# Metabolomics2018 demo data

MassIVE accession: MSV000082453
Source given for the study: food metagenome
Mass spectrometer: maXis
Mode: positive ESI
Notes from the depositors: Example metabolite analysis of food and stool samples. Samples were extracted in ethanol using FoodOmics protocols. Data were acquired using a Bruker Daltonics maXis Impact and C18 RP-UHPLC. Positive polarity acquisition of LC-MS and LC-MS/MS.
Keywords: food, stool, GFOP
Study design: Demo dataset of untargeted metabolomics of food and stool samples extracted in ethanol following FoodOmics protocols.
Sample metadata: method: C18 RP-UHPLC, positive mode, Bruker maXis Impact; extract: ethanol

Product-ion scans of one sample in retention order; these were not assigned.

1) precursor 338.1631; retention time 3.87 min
139.0528|42
305.1582|44
335.6573|100

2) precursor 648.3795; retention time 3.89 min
89.0611|24
133.0871|100
155.0716|29
177.1103|35
622.0314|18
631.3521|30

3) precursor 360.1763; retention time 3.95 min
89.0593|18
161.0599|17
261.1291|15
305.1621|12
331.1756|15
335.6507|19
349.1855|11
357.1638|13
357.6727|39
360.1774|100

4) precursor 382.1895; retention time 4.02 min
183.0761|20
196.0888|11
251.0788|12
263.0840|12
305.1506|12
331.1760|15
347.1689|12
349.1801|18
379.6783|17
382.1891|100

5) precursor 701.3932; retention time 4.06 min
622.0317|4
644.0093|7
701.3941|100

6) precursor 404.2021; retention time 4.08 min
89.0607|7
207.0538|6
251.0806|7
305.1549|6
349.1819|6
391.1977|6
401.1893|8
401.6948|12
402.1970|11
404.2019|100

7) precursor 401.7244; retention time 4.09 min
133.0823|64
161.0671|80
260.1169|55
277.0982|61
305.1564|60
347.1696|57
349.1814|92
379.1776|100
379.6785|54
393.2027|61

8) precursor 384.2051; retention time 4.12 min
89.0599|12
133.0872|20
260.1364|12
277.0930|11
359.1894|11
381.6978|30
382.2049|12
384.2080|100

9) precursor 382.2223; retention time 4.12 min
233.0694|60
240.1145|60
249.1189|63
251.0797|80
260.1300|67
277.0955|100
359.1808|62
380.2452|57

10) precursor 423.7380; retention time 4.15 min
89.0589|99
133.0868|100
305.1521|50
331.1744|46
347.1701|59
375.2014|59
391.1934|90
393.2123|90
401.1927|81
419.2254|45

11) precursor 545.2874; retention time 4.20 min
133.0866|7
229.1535|4
305.1588|5
349.1853|7
393.2126|8
437.2334|5
542.2752|35
542.7766|27
543.2819|11
545.2858|100

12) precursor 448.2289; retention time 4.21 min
89.0600|4
261.1328|3
347.1683|4
349.1826|3
375.1973|3
437.2347|5
445.2209|20
445.7204|17
446.2216|8
448.2288|100

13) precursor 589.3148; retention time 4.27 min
89.0589|4
133.0859|5
305.1585|3
393.2140|2
437.2333|4
586.3015|38
586.8056|20
587.3060|13
587.8087|2
589.3119|100

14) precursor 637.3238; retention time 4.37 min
311.0820|6
333.0627|30
343.1653|11
344.1759|25
469.2554|6
633.8406|100
634.3403|63
634.8416|16
635.3443|6
637.3243|15

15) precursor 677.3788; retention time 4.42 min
89.0607|11
133.0862|18
349.1834|10
393.2075|11
437.2362|9
481.2607|9
674.3560|100
674.8563|56
675.3575|35
675.8600|11

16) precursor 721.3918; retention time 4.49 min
89.0602|5
133.0858|10
393.2133|5
437.2369|4
481.2632|4
718.3807|30
718.8829|26
719.3824|13
719.8839|4
721.3906|100

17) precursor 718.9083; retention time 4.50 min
89.0603|39
133.0857|100
177.1115|45
305.1584|24
349.1827|21
393.2081|24
437.2361|38
481.2628|35
525.2914|32
569.3161|15

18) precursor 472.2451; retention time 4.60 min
124.0746|6
168.0666|6
180.1017|100
181.1051|10
303.1707|13
345.1445|9
347.1602|24
348.1634|4

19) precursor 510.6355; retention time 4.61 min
89.0592|9
133.0845|10
255.2104|11
353.1779|17
396.3259|100
397.3282|32
414.3380|21
415.3411|9
494.2947|92
495.3052|14

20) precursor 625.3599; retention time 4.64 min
477.9909|5
540.0063|13
558.0160|5
622.0286|100
623.0319|25

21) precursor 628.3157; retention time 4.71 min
299.2369|34
397.2053|35
468.2497|74
469.2596|33
488.3385|100
489.3413|39
548.3591|60
568.2924|54
593.3318|84
628.3163|44

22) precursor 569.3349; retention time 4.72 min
353.1790|35
394.3108|19
412.3217|62
413.3250|18
430.3328|25
463.2515|23
472.3437|16
492.2779|24
510.2881|100
511.2917|29

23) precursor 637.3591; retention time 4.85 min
299.1383|18
387.1919|66
388.1968|17
464.2171|15
465.2292|17
466.2342|100
467.2357|27
513.2797|18
591.3198|29
592.3204|17

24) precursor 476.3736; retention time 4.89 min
112.0772|16
299.2369|5
458.3642|100
459.3675|39
460.3733|4

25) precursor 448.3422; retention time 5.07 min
255.2114|20
256.2167|6
273.2218|36
274.2276|7
355.2622|12
411.2226|6
429.2271|8
430.3331|100
431.3369|34
448.3464|32

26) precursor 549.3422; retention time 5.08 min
299.1757|72
300.1830|100
301.1868|20
424.2596|16
425.2671|27
426.2713|8
547.3278|5
549.3441|40

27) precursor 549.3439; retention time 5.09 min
299.1759|66
300.1830|100
301.1868|19
424.2603|13
425.2678|21
426.2719|7
549.3434|33

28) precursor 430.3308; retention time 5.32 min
140.1067|56
147.1138|10
161.1319|46
255.2104|48
256.2167|15
273.2232|100
274.2252|26
412.3208|46
414.3369|54
430.3268|14

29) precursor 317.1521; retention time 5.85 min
138.0924|6
180.1021|100
181.1050|10
204.0352|6
206.0492|11
222.0459|15
224.0596|21
240.0544|20
242.0708|22
258.0653|9

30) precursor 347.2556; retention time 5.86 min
146.0599|44
147.0570|17
184.0766|22
206.0675|16
219.0786|25
284.2015|51
285.1978|100
286.1999|26
345.2194|40
347.2558|21

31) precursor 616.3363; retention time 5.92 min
148.0734|13
180.1023|61
181.1051|8
202.0842|49
315.1679|100
316.1708|11
327.1680|32
349.1441|11
367.1548|15
510.2274|10

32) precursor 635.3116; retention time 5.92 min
180.1028|16
331.1336|18
349.1439|64
350.1471|14
367.1548|100
368.1604|19
456.2176|40
510.2278|49
511.2295|15
635.3137|48

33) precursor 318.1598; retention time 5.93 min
120.0815|6
138.0923|8
180.1019|100
181.1058|11
206.0488|27
224.0600|37
240.0571|6
242.0710|47
243.0729|6
295.1404|6

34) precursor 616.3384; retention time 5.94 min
148.0733|12
180.1024|30
202.0847|57
315.1684|100
316.1717|11
327.1689|32
367.1534|7
477.9928|6
510.2326|5
540.0062|11

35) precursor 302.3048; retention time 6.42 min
102.0907|4
106.0876|6
284.2943|18
302.3063|100

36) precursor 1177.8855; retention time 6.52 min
339.2687|5
357.2796|100
358.2828|26
375.2901|20
376.2935|5
785.5925|17
786.5959|9

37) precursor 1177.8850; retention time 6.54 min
339.2706|5
357.2795|100
358.2829|25
375.2896|17
376.2928|4
785.5922|8
786.5947|5

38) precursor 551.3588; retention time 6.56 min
126.0907|7
136.1121|26
180.1022|100
181.1057|13
259.1820|27
260.1858|5
426.2747|11

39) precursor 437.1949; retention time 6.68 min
155.0112|8
268.2634|16
299.2595|100
300.2638|10
435.1818|5
435.2718|8

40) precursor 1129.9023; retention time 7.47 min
341.2842|12
359.2950|100
360.2984|26

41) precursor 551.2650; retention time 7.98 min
451.2431|7
452.2552|3
489.1972|3
495.2789|10
508.2526|3
522.2644|3
523.2701|34
524.2736|9
536.2488|3
551.2663|100

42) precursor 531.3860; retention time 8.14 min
160.0757|10
511.3846|4
529.3459|2
531.3869|100

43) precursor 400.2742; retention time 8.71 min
95.0872|32
98.9739|65
198.1289|47
219.1296|38
321.2746|100
359.2271|58
363.2252|33
377.2346|62
378.2373|33

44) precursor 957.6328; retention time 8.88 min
456.3430|14
470.2637|17
480.3486|100
481.3512|28
540.3688|15
581.4295|21
595.3509|86
596.3511|24
605.4329|21
665.4520|16

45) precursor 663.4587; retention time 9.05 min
325.2103|2
339.1862|3
341.2107|14
343.2246|52
344.2285|11
357.1990|3
645.4426|5
646.4513|2
661.4436|6
663.4588|100

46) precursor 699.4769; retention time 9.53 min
501.5917|6
575.5007|5
699.4737|100

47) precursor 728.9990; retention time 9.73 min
117.0943|4
284.8165|4
446.7045|4
728.9987|100

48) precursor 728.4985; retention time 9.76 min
175.1364|4
728.4984|100

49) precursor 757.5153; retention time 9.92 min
117.0923|3
184.0739|7
755.4441|4
757.5169|100

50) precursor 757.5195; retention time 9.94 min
117.0908|4
184.0743|9
390.2581|2
447.2946|2
505.3275|3
563.3763|3
755.4583|4
757.5175|100

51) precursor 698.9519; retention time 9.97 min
575.5037|11
603.5430|5
675.9445|7
698.9525|100

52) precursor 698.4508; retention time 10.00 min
675.4571|7
695.5197|16
696.5182|8
698.4503|100

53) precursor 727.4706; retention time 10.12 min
601.5309|5
704.4698|5
727.4717|100

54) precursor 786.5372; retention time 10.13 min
117.0923|2
184.0749|10
185.0782|2
331.2066|1
447.2908|2
505.3322|2
563.3806|3
621.4230|1
786.5402|100

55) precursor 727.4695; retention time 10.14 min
417.2417|4
475.2946|6
704.4736|8
727.4725|100

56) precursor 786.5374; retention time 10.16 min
184.0755|18
185.0809|2
190.9034|2
447.2935|3
505.3350|2
679.4543|2
786.5397|100

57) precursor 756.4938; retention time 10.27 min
87.0450|4
184.0732|7
733.4892|5
756.4939|100

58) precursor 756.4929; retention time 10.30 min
87.0442|4
184.0734|7
417.2481|5
475.2887|4
649.4073|3
733.4893|8
756.4913|100

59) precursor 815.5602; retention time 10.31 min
175.1319|2
186.1270|3
563.3789|3
815.5623|100

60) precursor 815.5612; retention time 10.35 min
184.0732|3
186.1243|3
389.2478|4
447.3012|3
505.3411|2
563.3785|2
621.4115|3
679.4634|3
813.0831|2
815.5602|100

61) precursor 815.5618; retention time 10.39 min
117.0925|5
175.1315|3
184.0730|4
621.4228|3
679.3942|3
737.4993|3
815.5610|100

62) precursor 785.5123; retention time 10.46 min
87.0459|3
184.0719|9
190.9025|3
284.8138|5
417.2392|3
533.3296|3
707.4531|3
762.5132|3
763.0057|2
785.5135|100

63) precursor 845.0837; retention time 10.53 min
186.1239|4
505.3339|4
563.3734|4
621.4120|2
679.4623|3
737.4924|3
795.5380|2
843.5193|3
843.5713|8
845.0838|100

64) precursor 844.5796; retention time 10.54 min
117.0898|2
157.1014|2
175.1359|2
389.2556|4
447.2925|3
505.3360|5
563.3748|4
621.4268|2
737.5089|4
844.5811|100

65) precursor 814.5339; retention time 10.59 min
200.1244|4
229.1478|2
475.2866|5
533.3256|6
791.5276|2
792.0345|3
814.5355|100

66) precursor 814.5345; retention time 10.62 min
200.1194|3
417.2557|3
475.2820|4
591.3678|2
649.4156|4
707.4648|3
791.5330|3
792.5374|3
814.5344|100

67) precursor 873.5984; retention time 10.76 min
175.1295|2
186.1229|3
215.1454|2
389.2496|3
563.3777|3
679.4664|2
680.4677|3
737.4947|4
795.5506|3
873.6015|100

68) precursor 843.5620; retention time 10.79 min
87.0449|3
157.1221|2
203.1304|2
229.1435|3
417.2493|5
591.3713|5
649.4025|4
707.4597|2
841.5812|2
843.5566|100

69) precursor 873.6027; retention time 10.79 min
157.1042|3
175.1313|3
505.3425|2
563.3741|2
679.4528|3
873.6017|100

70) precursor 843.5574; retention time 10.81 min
200.1215|3
203.1326|3
417.2571|3
475.2872|4
533.3289|3
591.3799|4
649.4183|3
707.4437|3
823.5445|4
843.5570|100

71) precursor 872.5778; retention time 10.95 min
87.0443|3
200.1216|2
417.2526|3
475.2887|4
533.3314|3
591.3784|3
649.4256|3
707.4604|3
870.1039|2
872.5757|100

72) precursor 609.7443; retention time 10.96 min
389.2378|4
467.3115|4
607.5270|5
609.7472|100

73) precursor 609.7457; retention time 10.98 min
186.1281|4
282.3222|4
308.2994|3
409.2728|4
607.5347|3
609.7473|100

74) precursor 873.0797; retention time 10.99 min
87.0444|7
200.1208|4
475.2879|3
533.3294|4
591.3783|4
765.4966|4
870.5897|4
871.0997|3
873.0781|100

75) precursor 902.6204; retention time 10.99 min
117.0938|3
157.1015|3
233.1772|2
244.1645|3
563.3817|3
621.4174|5
902.6205|100

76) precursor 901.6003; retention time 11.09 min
359.2078|3
417.2466|4
475.2873|6
591.3738|3
707.4469|5
765.4912|5
823.5382|3
878.6068|3
899.1313|3
901.5965|100

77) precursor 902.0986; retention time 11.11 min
87.0442|4
157.1213|2
475.2849|4
533.3264|4
649.4036|2
707.4615|3
765.4958|2
899.1129|2
899.6046|3
902.0974|100

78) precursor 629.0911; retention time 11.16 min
409.2753|5
447.3029|3
629.0925|100

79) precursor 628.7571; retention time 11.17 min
380.7611|3
625.4054|5
628.7582|100

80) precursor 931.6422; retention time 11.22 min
117.0885|3
157.1230|4
175.1342|3
447.2943|3
505.3375|3
737.4963|4
929.1663|3
931.6418|100

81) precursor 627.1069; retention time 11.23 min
380.2523|5
467.3150|4
479.9947|5
542.0106|8
563.3818|8
564.3914|5
623.0289|9
624.0361|100
624.3550|5
625.0350|8

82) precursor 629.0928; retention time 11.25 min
389.2500|3
409.2713|3
447.2915|3
563.3748|2
621.4156|4
629.0922|100

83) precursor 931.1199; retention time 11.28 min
115.0752|3
417.2494|4
533.3325|3
591.3659|4
649.4057|5
765.4993|3
823.5342|3
928.6428|6
929.1494|3
931.1196|100

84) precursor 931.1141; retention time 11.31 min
200.1198|3
417.2419|3
475.2821|3
533.3325|4
591.3699|4
649.4197|3
707.4571|3
928.1370|3
928.6379|5
931.1187|100

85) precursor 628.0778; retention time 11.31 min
612.7358|19
624.9984|13
625.0391|34
626.4139|14
628.0778|100

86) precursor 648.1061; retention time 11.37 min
389.2437|9
409.7737|7
447.3038|8
648.1069|100

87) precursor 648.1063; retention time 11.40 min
438.7873|3
645.6266|3
648.1058|100

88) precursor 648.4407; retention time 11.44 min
175.1299|2
389.2490|2
438.2878|2
447.2914|3
467.3036|3
467.8073|2
475.2849|2
505.3362|3
525.3486|3
648.4398|100

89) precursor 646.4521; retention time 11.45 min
371.2437|65
389.2515|78
438.2868|100
467.3177|59
563.3839|75
621.4162|60
632.0990|84
632.4235|80
632.7534|61
641.9299|63

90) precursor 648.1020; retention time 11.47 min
117.0915|2
313.2007|2
389.2545|2
438.2888|2
447.2891|2
505.3376|2
563.3761|3
621.4240|2
632.4222|2
648.1049|100

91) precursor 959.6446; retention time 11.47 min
99.0812|3
157.1236|6
175.1336|4
475.2980|3
591.3715|3
707.4558|5
765.5092|3
881.5804|5
957.6685|4
959.6401|100

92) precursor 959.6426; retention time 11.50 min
117.0899|3
200.1219|3
417.2531|4
533.3317|4
649.4114|4
707.4443|3
765.5058|6
881.5870|4
957.6394|3
959.6393|100

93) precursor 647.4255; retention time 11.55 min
351.2303|7
632.0820|6
632.7510|11
647.4213|100

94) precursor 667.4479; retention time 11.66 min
394.2491|4
409.2701|3
447.2875|2
481.3090|2
649.4113|2
651.4406|2
667.4509|100

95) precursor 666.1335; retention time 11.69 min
423.2668|31
438.2888|66
452.2873|38
467.3145|33
496.8323|34
505.3268|36
649.4166|41
651.4319|44
651.7722|100
652.4446|32

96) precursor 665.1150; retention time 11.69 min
186.1268|83
417.2536|95
438.2852|80
447.2996|61
481.8151|58
496.3221|52
505.3407|54
651.4417|100
651.7678|53
663.4586|70

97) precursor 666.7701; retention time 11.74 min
380.2472|6
409.2645|6
423.2669|4
447.2960|5
467.3093|9
475.2898|6
649.4108|6
651.7727|10
652.1145|9
666.7697|100

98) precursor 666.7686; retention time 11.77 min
380.2459|10
389.2512|7
409.2608|6
438.7915|10
447.2926|9
467.8136|8
563.3776|7
651.4348|6
651.7668|10
666.7714|100

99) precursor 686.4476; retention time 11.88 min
87.0425|3
417.2497|3
423.2696|3
423.7633|3
670.7658|3
671.1217|5
671.4493|3
683.4388|5
684.4312|4
686.4507|100

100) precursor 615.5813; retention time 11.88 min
615.4478|2
615.5782|100
